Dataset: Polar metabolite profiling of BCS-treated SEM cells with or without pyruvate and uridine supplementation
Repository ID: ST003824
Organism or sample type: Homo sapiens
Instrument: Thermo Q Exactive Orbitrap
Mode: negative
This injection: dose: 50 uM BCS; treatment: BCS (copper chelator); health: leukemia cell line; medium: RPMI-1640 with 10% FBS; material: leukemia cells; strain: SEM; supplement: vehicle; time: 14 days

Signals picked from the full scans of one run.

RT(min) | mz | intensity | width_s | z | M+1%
11.05 | 135.025 | 5.6e5 | 12 | - | -
11.05 | 88.988 | 4.4e5 | 23 | - | -
11.05 | 422.992 | 3.1e5 | 12 | - | -
11.05 | 423.052 | 3.0e5 | 15 | - | -
11.05 | 135.037 | 1.8e5 | 17 | - | -
11.05 | 72.993 | 8.9e4 | 12 | - | -
11.07 | 456.992 | 9.1e5 | 12 | - | -
11.07 | 735.982 | 6.4e5 | 14 | 1 | 26
11.07 | 209.018 | 2.9e5 | 14 | - | -
11.07 | 134.989 | 2.1e5 | 8 | - | -
11.07 | 182.997 | 1.9e5 | 12 | - | -
11.07 | 757.968 | 1.2e5 | 14 | - | -
11.07 | 422.796 | 9.6e4 | 7 | - | -
11.07 | 135.040 | 8.2e4 | 8 | - | -
11.10 | 263.976 | 4.8e5 | 11 | - | -
11.10 | 264.474 | 2.8e5 | 9 | 2 | 23
11.10 | 427.024 | 1.9e5 | 19 | - | -
11.10 | 183.103 | 1.1e5 | 14 | - | -
11.10 | 751.964 | 1.0e5 | 12 | - | -
11.10 | 530.959 | 7.8e4 | 14 | - | -
11.10 | 213.186 | 7.5e4 | 20 | - | -
11.12 | 392.903 | 1.6e5 | 11 | - | -
11.12 | 563.936 | 1.1e5 | 12 | 1 | 35
11.12 | 367.486 | 8.3e4 | 11 | 2 | 49
11.12 | 588.981 | 8.2e4 | 12 | 1 | 52
11.12 | 506.066 | 7.8e4 | 15 | - | -
11.12 | 99.009 | 4.8e5 | 11 | - | -
11.12 | 545.967 | 2.8e5 | 11 | - | -
11.12 | 197.977 | 2.3e5 | 15 | - | -
11.12 | 378.036 | 1.9e5 | 15 | - | -
11.12 | 74.991 | 1.9e5 | 140 | - | -
11.12 | 169.087 | 1.2e5 | 18 | - | -
11.12 | 744.085 | 1.0e5 | 11 | - | -
11.12 | 199.097 | 8.3e4 | 119 | - | -
11.12 | 103.040 | 8.2e4 | 14 | - | -
11.12 | 281.463 | 6.6e4 | 12 | - | -
11.14 | 426.021 | 1.2e6 | 15 | - | -
11.14 | 516.973 | 2.2e5 | 8 | 2 | 46
11.14 | 625.943 | 1.3e5 | 18 | 1 | 27
11.14 | 257.981 | 1.2e5 | 6 | - | -
